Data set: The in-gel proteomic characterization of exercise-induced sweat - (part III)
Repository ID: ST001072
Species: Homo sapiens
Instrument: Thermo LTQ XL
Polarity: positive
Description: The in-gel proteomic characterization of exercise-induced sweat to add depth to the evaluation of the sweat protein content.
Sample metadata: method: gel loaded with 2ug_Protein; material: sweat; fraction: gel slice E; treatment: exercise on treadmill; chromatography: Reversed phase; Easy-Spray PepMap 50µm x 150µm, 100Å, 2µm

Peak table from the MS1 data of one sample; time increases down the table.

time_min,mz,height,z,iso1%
44.18,552.276,1.1e6,1,23
44.18,1207.609,1.0e6,1,67
44.18,967.982,9.9e5,2,113
44.18,598.805,9.1e5,2,50
44.18,1116.380,9.0e5,-,-
44.18,690.865,8.7e5,2,73
44.18,903.952,8.4e5,2,94
44.18,456.731,8.0e5,2,57
44.18,1115.050,7.7e5,2,144
44.18,754.895,7.7e5,2,89
44.18,444.223,7.6e5,-,-
44.18,867.434,7.6e5,1,39
44.18,374.684,6.5e5,2,42
44.18,1041.516,6.1e5,2,98
44.18,1179.576,5.8e5,1,69
44.18,789.899,5.6e5,2,80
44.18,929.817,5.5e5,-,-
44.18,720.365,5.5e5,1,28
44.18,667.329,5.5e5,2,63
44.18,1491.757,5.3e5,1,80
44.18,912.477,5.1e5,2,81
44.18,847.410,5.0e5,2,66
44.18,1221.079,5.0e5,2,166
44.18,950.435,4.9e5,1,32
44.18,1264.631,4.8e5,1,68
44.18,1224.589,4.8e5,2,76
44.18,570.294,4.5e5,2,91
44.18,814.388,4.4e5,3,106
44.18,1178.594,4.4e5,-,-
44.18,366.177,4.0e5,-,-
44.18,1351.662,3.8e5,1,77
44.18,611.293,3.8e5,2,48
44.18,1077.498,3.7e5,1,52
44.18,515.260,3.5e5,-,-
44.18,677.319,3.4e5,1,42
44.18,828.429,3.3e5,2,60
44.18,526.778,3.1e5,-,-
44.78,806.411,5.5e5,3,137
44.78,1112.381,3.5e5,-,-
44.89,927.485,5.4e6,3,94
44.89,927.318,3.7e6,3,150
44.89,1112.982,1.5e6,1,11
44.89,1112.781,1.4e6,1,23
44.89,1113.182,1.3e6,-,-
44.89,927.151,1.1e6,-,-
44.89,1113.382,9.8e5,-,-
44.89,1112.580,9.1e5,1,69
44.89,924.649,5.3e5,3,122
44.89,931.150,3.4e5,-,-
44.89,924.482,3.0e5,3,166
44.99,1116.778,3.3e5,-,-
45.11,1462.650,4.2e5,-,-
45.71,928.483,5.5e5,-,-
45.71,811.083,4.8e5,3,161
45.71,1257.134,3.5e5,-,-
45.71,1227.723,3.2e5,-,-
45.83,1096.478,3.6e5,-,-
45.83,1238.298,3.5e5,-,-
45.83,1256.934,3.4e5,-,-
45.96,1154.697,6.9e6,1,8
45.96,1154.496,6.5e6,1,19
45.96,1154.897,5.7e6,1,5
45.96,1155.097,4.2e6,1,2
45.96,1154.297,4.0e6,1,57
45.96,1442.868,1.6e6,1,40
45.96,1154.096,1.5e6,-,-
45.96,1443.369,1.3e6,1,11
45.96,657.233,1.2e6,1,27
45.96,1442.618,1.1e6,2,166
45.96,1278.812,7.3e5,1,25
45.96,366.139,6.9e5,1,13
45.96,1279.313,5.5e5,-,-
45.96,1278.561,4.6e5,2,160
45.96,1370.094,4.2e5,2,93
45.96,1162.903,3.5e5,-,-
45.96,1442.367,3.4e5,-,-
45.96,1160.296,3.3e5,-,-
45.96,1160.095,3.0e5,1,19
45.96,1162.701,3.0e5,1,44
45.96,1096.678,3.0e5,-,-
45.96,1163.103,2.9e5,-,-
45.96,962.414,2.9e5,-,-
46.45,1093.279,4.1e5,1,12
46.45,1093.079,3.7e5,1,17
46.45,1093.479,3.4e5,-,-
47.46,882.968,2.9e6,2,106
47.46,1087.577,1.9e6,1,60
47.46,678.359,9.4e5,1,39
47.46,893.959,7.9e5,2,94
47.46,579.291,4.4e5,-,-
47.46,901.941,4.0e5,2,101
47.46,1186.646,2.9e5,1,59
48.38,1151.298,5.2e6,1,18
48.38,1151.498,5.1e6,1,9
48.38,1151.698,4.5e6,1,4
48.38,1151.098,3.2e6,1,58
48.38,1151.898,3.0e6,1,3
48.38,1438.869,1.1e6,2,102
48.38,657.234,1.1e6,1,29
48.38,1150.898,1.0e6,-,-
48.38,1438.619,7.2e5,2,163
48.38,366.139,5.1e5,1,18
48.38,1285.942,5.0e5,1,13
48.38,1274.562,4.6e5,2,127
48.38,1366.096,3.3e5,1,44
48.38,1438.368,3.0e5,-,-
48.52,1274.812,6.0e5,2,80
48.52,1286.142,4.9e5,1,11
48.52,1286.343,3.9e5,-,-
48.52,1285.741,3.8e5,1,40
50.75,1282.743,6.7e5,1,11
50.75,1282.343,3.5e5,1,100
50.89,1282.944,6.6e5,1,8
50.89,1282.543,5.9e5,1,36
50.89,1283.144,4.7e5,1,3
56.89,563.375,3.3e5,1,30
58.35,599.436,2.3e6,-,-
58.35,616.462,8.7e5,-,-
58.68,657.478,1.3e6,1,37
